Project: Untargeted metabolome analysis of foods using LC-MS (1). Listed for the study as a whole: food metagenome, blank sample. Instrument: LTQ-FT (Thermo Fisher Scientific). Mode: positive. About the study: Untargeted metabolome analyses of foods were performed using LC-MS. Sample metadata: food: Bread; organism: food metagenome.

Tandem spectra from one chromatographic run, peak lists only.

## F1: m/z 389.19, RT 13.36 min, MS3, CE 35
227.0432;1000
287.1717;296
185.0860;253
258.9785;69
257.1058;61
203.1558;54

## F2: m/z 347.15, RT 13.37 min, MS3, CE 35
287.1037;1000
227.0938;85
329.3093;43

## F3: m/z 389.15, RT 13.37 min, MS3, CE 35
359.1257;1000
245.1342;833
371.2692;756
227.0667;611
184.9464;583
323.1641;564
329.2861;278
116.4035;190

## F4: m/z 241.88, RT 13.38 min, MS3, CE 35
126.0921;1000

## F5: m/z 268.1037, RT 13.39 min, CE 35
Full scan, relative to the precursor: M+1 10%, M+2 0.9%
135.9663;1000

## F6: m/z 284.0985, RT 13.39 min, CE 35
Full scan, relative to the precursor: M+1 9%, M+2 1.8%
151.9672;1000

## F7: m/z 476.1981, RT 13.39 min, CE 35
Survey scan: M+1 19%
314.1782;1000
458.2859;869
296.1584;267
278.1242;263
430.3371;155
459.0310;149
151.8387;128
467.8677;82
469.8173;76
193.9899;67

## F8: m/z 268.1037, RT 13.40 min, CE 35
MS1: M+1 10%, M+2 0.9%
136.9463;1000
136.0112;863

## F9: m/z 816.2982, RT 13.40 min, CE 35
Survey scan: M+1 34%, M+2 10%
798.4427;1000
797.7464;939
789.3773;835
782.0151;711
787.8652;589
802.2310;509
671.3452;359
652.4477;351
785.9836;342
668.4761;312

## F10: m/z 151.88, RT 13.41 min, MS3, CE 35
135.2339;1000

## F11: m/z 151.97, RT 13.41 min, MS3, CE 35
135.0168;1000
110.0725;108
109.2028;47

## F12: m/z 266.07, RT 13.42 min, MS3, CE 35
248.2224;1000
69.2903;513
230.3834;286

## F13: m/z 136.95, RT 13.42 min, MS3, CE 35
137.0541;1000

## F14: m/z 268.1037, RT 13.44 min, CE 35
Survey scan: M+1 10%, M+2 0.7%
135.9375;1000

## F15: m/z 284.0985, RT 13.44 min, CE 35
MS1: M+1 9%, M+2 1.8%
151.9782;1000

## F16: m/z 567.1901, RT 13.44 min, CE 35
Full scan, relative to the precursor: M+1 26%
557.5593;1000
555.2159;796
548.4117;768
549.4019;614
545.8211;530
551.7798;470
553.1031;452
528.2985;396
556.1865;395
554.2174;376

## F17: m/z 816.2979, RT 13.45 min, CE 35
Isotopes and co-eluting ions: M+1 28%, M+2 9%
798.4428;1000
804.6419;329
684.5012;297
671.4302;286
570.0179;268
791.6426;255
763.7037;251
780.5165;225
803.5073;189
750.0515;178

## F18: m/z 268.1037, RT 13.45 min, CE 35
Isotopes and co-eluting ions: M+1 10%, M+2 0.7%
136.9400;1000
135.9349;737

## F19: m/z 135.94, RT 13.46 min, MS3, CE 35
135.6581;1000

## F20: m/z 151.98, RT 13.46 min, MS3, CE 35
135.0003;1000
110.0173;64

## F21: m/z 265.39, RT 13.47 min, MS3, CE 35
248.0800;1000
236.4403;858
204.3487;412
205.1888;320
222.9535;255
217.0094;190
218.1299;170

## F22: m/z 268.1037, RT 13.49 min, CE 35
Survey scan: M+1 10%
135.9416;1000

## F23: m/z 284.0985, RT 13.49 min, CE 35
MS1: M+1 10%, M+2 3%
151.9341;1000

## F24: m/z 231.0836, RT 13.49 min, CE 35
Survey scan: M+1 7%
185.0645;1000
142.0473;204
143.0051;154
143.9958;92
213.2526;58
199.0607;55

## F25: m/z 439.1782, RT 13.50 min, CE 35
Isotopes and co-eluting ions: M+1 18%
429.6951;1000
421.2383;478
420.4777;457
277.1058;375
231.1571;325
430.4250;244
426.7234;235
394.2869;205
421.9625;143
428.3109;129

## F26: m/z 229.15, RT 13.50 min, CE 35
141.9799;1000
169.9008;170
123.9916;71
69.8951;58

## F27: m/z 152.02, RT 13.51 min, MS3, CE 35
117.0043;1000

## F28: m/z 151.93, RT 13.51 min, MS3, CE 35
134.9859;1000
109.9828;89

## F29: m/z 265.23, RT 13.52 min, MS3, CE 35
205.1689;1000
111.9220;876
238.1859;876

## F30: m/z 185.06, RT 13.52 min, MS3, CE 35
166.8785;1000

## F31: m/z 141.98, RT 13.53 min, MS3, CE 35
113.9948;1000
69.9230;527
96.0608;47

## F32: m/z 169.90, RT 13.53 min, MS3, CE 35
141.8660;1000
151.8250;357
113.9011;346
125.8861;83

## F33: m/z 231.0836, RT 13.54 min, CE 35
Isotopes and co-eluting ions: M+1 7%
184.9926;1000
141.9147;264
213.1363;230
142.9567;193
144.0495;135
214.2151;107
171.2152;66

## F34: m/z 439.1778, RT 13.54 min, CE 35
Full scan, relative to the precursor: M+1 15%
231.0980;1000
420.1924;309
421.1738;287
277.1812;242
397.7894;163
432.1687;158
430.3327;136
425.6862;124
400.9796;115
289.2009;100

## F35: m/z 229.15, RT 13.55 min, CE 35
141.9517;1000
169.8851;163
123.8971;66
69.9802;64
113.8645;47

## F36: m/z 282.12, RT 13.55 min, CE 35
135.9340;1000
150.0783;120

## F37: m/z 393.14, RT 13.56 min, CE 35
347.1069;1000
231.0384;742
184.9571;63

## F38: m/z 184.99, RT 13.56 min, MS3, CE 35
167.1765;1000
140.1981;807

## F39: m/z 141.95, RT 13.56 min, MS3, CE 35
113.9470;1000
69.8515;467
96.0059;53

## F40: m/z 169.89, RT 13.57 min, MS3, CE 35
142.1797;1000
114.1160;442
124.0130;59

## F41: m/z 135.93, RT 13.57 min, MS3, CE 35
117.2117;1000

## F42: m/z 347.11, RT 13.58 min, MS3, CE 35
185.0147;1000
316.9764;497
203.0568;263
245.0040;104
280.9394;60
275.1541;44
258.8520;43

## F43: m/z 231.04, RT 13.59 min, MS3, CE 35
185.0295;1000
170.6563;482
214.2328;274
171.3034;125

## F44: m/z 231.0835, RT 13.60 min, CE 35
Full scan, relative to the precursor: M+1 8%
185.0049;1000
213.1174;151
141.8482;78
116.0590;68
159.1096;48

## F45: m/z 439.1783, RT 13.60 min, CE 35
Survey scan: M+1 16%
230.9942;1000
421.3072;111
428.6662;77
277.2014;69
420.4625;56
276.2918;46
392.9933;46

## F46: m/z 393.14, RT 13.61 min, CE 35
347.2038;1000
231.0786;716
185.0298;50

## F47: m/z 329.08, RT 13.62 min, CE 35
166.9212;1000
185.0644;494
311.1348;178
203.1021;153
301.2037;96
269.1304;94
310.3539;53
299.1877;45
239.1442;43
283.1871;42

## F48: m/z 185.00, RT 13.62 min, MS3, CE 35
166.9815;1000
105.5069;562

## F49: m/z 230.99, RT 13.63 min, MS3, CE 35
185.2187;1000

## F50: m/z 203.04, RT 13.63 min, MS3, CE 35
184.9673;1000
143.0314;489

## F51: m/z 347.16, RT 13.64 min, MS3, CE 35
329.0994;1000
286.9558;500
184.9903;425
317.2180;369
291.2763;260
214.9571;164
223.9699;122
303.1067;121
249.4100;94
109.9282;86

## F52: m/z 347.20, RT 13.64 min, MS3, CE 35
185.0724;1000
203.1297;557
317.0901;393
259.0488;166
268.9715;65
244.9518;63

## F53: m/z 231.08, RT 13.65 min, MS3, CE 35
185.2590;1000
213.0525;167

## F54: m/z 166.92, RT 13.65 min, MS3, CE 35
149.0227;1000

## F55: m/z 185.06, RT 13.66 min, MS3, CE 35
129.9844;1000

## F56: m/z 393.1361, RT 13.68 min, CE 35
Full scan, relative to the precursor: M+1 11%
347.1246;1000
231.0984;671
185.0636;45

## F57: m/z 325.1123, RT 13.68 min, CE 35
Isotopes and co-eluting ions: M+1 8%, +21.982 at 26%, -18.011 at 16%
268.1837;1000
269.1615;232
307.1533;127
288.7988;92

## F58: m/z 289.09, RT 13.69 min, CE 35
231.0500;1000
271.0513;995
215.0058;647
257.0528;568
189.1433;530
243.0626;453
201.0298;317
186.9724;294
190.0663;281
198.8283;269

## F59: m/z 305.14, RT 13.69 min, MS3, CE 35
244.9875;1000
287.2264;162
184.8372;138
143.0761;41

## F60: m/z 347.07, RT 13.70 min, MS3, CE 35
317.2163;1000
303.2744;553
259.2111;533
231.0709;310
329.0391;275
275.2369;265
184.9500;246
287.3064;233
248.9204;169
255.3561;143

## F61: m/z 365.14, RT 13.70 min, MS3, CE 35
203.0602;1000
305.1682;633
184.9998;347
347.2138;269
275.1392;137

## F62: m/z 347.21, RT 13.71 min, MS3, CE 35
184.9641;1000
246.8810;81

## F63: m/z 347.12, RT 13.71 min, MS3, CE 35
184.9617;1000
203.1060;279
317.1582;244
259.2986;163
245.0471;70
271.2454;66
198.2084;52

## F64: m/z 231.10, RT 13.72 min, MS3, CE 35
184.9670;1000
156.7757;339
166.3489;111

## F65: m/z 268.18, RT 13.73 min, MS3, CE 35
212.0791;1000
252.1191;47

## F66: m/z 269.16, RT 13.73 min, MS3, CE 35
213.1709;1000
212.1598;283
253.3246;78

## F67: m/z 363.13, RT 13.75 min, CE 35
289.0984;1000
345.2416;320
216.1648;160
263.2489;113
273.1162;90
344.3845;81
189.0990;70
171.0444;66
215.0477;47

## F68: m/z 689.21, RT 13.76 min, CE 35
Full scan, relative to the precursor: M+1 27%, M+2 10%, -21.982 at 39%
527.2641;1000
509.1896;699
629.2630;458
347.1217;240
365.2539;198
671.3412;162
630.3493;108
510.1853;58
569.3004;53
644.6346;52

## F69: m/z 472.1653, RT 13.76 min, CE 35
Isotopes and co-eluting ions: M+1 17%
454.0347;1000
291.7887;223
324.8611;202
459.9228;137
310.1778;99
462.9715;86
436.1836;85
405.9605;65
349.3364;44
455.2165;42

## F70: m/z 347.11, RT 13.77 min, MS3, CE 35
329.3281;1000
317.0203;922
185.0401;584
203.0433;290
254.9296;144
287.1465;141
232.9525;105
311.2559;101
271.1321;96
215.2275;92

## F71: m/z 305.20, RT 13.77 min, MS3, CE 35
245.1729;1000
143.0592;123
287.1019;76
231.3806;65
184.8162;53

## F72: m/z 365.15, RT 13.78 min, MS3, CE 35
305.1642;1000
203.0737;799
347.2369;403
184.9839;363
275.1631;183

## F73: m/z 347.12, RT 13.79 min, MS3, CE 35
185.0463;1000
231.0728;256
287.0937;250
328.9906;88
248.9680;59

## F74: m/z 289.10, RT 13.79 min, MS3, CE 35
271.2502;1000
188.9933;715

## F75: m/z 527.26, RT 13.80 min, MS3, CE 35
365.1554;1000
347.1206;301
467.2475;267
263.3833;63
366.2892;55

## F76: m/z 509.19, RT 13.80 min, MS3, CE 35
347.2073;1000
348.2567;48

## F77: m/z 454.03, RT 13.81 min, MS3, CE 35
292.0049;1000
418.1235;317
327.2105;171
325.0753;146
411.2075;142
310.0522;121
435.2415;115
366.2761;115
436.1673;102
189.1113;101

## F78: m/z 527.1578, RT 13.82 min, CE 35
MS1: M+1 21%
365.1760;1000
347.1456;532
467.2775;272
509.2256;115

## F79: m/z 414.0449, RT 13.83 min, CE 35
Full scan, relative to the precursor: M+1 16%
324.0808;1000
301.2390;289
294.0456;205
396.1494;107
395.1889;86
366.9078;54

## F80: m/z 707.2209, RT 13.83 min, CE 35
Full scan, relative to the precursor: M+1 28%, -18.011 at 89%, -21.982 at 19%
365.2173;1000
605.6547;59
638.8284;47

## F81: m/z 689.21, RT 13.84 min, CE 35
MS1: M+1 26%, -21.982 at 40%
527.2042;1000
509.2950;463
629.3694;430
365.2282;220
347.2460;181
569.3115;86
671.2945;77
510.3873;67
528.3872;50

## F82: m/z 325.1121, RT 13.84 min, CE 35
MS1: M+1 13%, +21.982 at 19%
268.1581;1000
269.2534;233
307.0812;81
288.9762;62

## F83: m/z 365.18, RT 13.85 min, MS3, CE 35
203.0466;1000
305.1335;513
185.0667;331
347.2177;145
275.0530;131
335.2256;53

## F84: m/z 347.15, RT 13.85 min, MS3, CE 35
185.0191;1000
275.1156;113
245.1869;41
259.2986;41

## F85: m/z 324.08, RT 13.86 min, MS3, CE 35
288.0508;1000
269.9284;493
239.9167;282
233.8195;256
293.9742;207
108.3953;163
294.9379;150
305.9955;120
227.9962;59
252.2751;42

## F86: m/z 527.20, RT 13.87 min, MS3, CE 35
365.2697;1000
347.1888;426
467.3217;222
509.2657;73
437.2896;40

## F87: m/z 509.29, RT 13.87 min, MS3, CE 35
347.2377;1000

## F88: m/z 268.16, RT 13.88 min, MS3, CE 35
212.0035;1000
252.1443;49

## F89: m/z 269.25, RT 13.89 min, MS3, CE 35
213.0694;1000
212.0637;304

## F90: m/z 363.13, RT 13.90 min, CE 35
289.2109;1000
345.0317;538
273.1273;372
263.1305;341
245.1978;262
216.0459;147
201.1557;126
234.1331;80
188.9989;75
259.0209;61

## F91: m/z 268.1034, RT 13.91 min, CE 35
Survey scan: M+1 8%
135.9219;1000

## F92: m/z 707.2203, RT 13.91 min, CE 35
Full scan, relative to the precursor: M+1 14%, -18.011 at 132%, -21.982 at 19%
365.2625;1000
637.9158;127
689.0452;120
614.9953;56
573.0569;51
647.1471;49
690.6474;41

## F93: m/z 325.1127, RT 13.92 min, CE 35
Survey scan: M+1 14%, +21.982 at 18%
268.1586;1000
269.2218;221
307.2189;69
289.0431;59

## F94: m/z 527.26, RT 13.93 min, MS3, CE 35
365.2629;1000
347.2627;540
467.3059;399
468.3429;69
184.9541;68
509.1971;53
407.2391;48

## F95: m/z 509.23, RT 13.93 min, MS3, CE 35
347.0734;1000
490.9866;207
309.7397;96
317.1914;52

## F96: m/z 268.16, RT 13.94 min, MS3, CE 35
212.0224;1000
252.1473;94

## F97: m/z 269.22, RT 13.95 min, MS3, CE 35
213.1531;1000
212.1570;333
253.1697;52

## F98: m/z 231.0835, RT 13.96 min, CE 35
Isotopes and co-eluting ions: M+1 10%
185.0947;1000
212.9978;246
182.9658;51

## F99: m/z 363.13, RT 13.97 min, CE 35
289.1187;1000
263.1888;730
273.0831;538
345.2848;362
245.1034;208
171.0551;179
200.9582;137
215.0530;134
315.1433;89
341.8623;86

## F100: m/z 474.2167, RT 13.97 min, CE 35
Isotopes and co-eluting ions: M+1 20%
324.9783;1000
456.0676;613
370.1393;403
294.0010;397
343.0127;322
289.0545;297
464.8222;280
446.9118;185
306.7110;138
327.0943;128
